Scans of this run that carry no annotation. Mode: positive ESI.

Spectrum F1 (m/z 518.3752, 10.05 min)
- 173.012 | 397
- 249.061 | 527
- 290.144 | 363
- 305.134 | 465
- 361.192 | 999
- 407.223 | 335
- 417.257 | 705
- 418.281 | 561
- 451.371 | 800
- 452.380 | 424
- 473.317 | 814
- 474.321 | 376
- 485.287 | 349
- 518.369 | 397

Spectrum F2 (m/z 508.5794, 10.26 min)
- 216.927 | 36
- 226.954 | 50
- 240.270 | 32
- 306.899 | 61
- 352.824 | 33
- 414.776 | 47
- 437.239 | 33
- 438.238 | 40
- 439.272 | 39
- 462.231 | 33
- 475.292 | 41
- 506.297 | 37
- 506.560 | 69
- 508.581 | 999

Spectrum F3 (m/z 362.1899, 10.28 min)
- 124.088 | 102
- 158.963 | 479
- 226.952 | 999
- 227.951 | 79
- 240.156 | 84
- 294.942 | 201
- 296.988 | 79
- 305.161 | 105
- 315.175 | 94
- 359.366 | 98
- 359.876 | 84
- 360.126 | 111
- 360.242 | 94
- 362.190 | 466

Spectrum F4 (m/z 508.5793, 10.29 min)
- 226.950 | 91
- 306.897 | 67
- 323.257 | 39
- 330.823 | 41
- 371.164 | 63
- 372.174 | 36
- 374.880 | 62
- 437.243 | 45
- 439.157 | 39
- 478.290 | 36
- 505.965 | 36
- 506.523 | 54
- 506.568 | 57
- 508.581 | 999

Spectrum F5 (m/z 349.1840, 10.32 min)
- 100.967 | 29
- 111.084 | 28
- 216.154 | 31
- 244.120 | 42
- 280.893 | 34
- 288.932 | 42
- 303.835 | 34
- 305.141 | 38
- 329.774 | 30
- 347.089 | 33
- 347.167 | 103
- 347.219 | 38
- 347.256 | 34
- 349.184 | 999

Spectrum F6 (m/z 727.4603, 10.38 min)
- 163.118 | 104
- 215.119 | 106
- 226.948 | 329
- 252.877 | 239
- 301.992 | 99
- 327.162 | 115
- 456.834 | 117
- 459.778 | 108
- 497.375 | 99
- 524.829 | 155
- 550.872 | 104
- 660.818 | 106
- 685.444 | 95
- 727.460 | 999

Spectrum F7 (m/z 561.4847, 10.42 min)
- 158.968 | 93
- 173.082 | 75
- 220.932 | 81
- 288.929 | 75
- 289.219 | 95
- 349.985 | 82
- 363.157 | 86
- 393.204 | 84
- 424.897 | 133
- 479.745 | 79
- 506.559 | 75
- 529.810 | 82
- 559.475 | 122
- 561.485 | 999

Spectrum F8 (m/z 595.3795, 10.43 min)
- 200.101 | 87
- 226.950 | 175
- 253.871 | 93
- 294.935 | 74
- 308.893 | 82
- 340.355 | 77
- 388.850 | 106
- 456.841 | 96
- 522.661 | 87
- 525.295 | 112
- 547.263 | 121
- 592.376 | 88
- 593.359 | 129
- 595.379 | 999

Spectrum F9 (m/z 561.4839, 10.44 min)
- 220.932 | 40
- 226.951 | 104
- 277.123 | 46
- 288.923 | 41
- 446.195 | 38
- 447.706 | 41
- 530.792 | 37
- 558.443 | 45
- 558.480 | 40
- 558.556 | 40
- 559.378 | 91
- 559.470 | 65
- 559.874 | 44
- 561.483 | 999

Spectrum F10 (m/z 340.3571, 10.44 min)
- 184.888 | 139
- 213.069 | 80
- 338.339 | 102
- 340.356 | 999

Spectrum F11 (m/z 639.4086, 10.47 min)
- 112.148 | 102
- 158.963 | 175
- 226.950 | 147
- 227.963 | 102
- 235.094 | 111
- 243.943 | 141
- 250.250 | 102
- 284.263 | 97
- 364.942 | 103
- 371.165 | 100
- 569.339 | 121
- 636.897 | 115
- 637.393 | 131
- 639.414 | 999

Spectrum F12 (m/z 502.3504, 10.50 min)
- 184.888 | 277
- 226.951 | 293
- 227.960 | 138
- 252.876 | 194
- 321.867 | 90
- 359.261 | 97
- 362.919 | 137
- 367.196 | 113
- 430.788 | 106
- 437.237 | 99
- 438.249 | 95
- 442.326 | 117
- 491.768 | 90
- 502.350 | 999

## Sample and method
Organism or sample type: Cyanobacteria
Acquired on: maXis
Preparation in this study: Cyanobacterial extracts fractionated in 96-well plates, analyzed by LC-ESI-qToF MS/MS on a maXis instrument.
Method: LC-ESI-qToF MS/MS, maXis
Dataset: Cyanobacteria
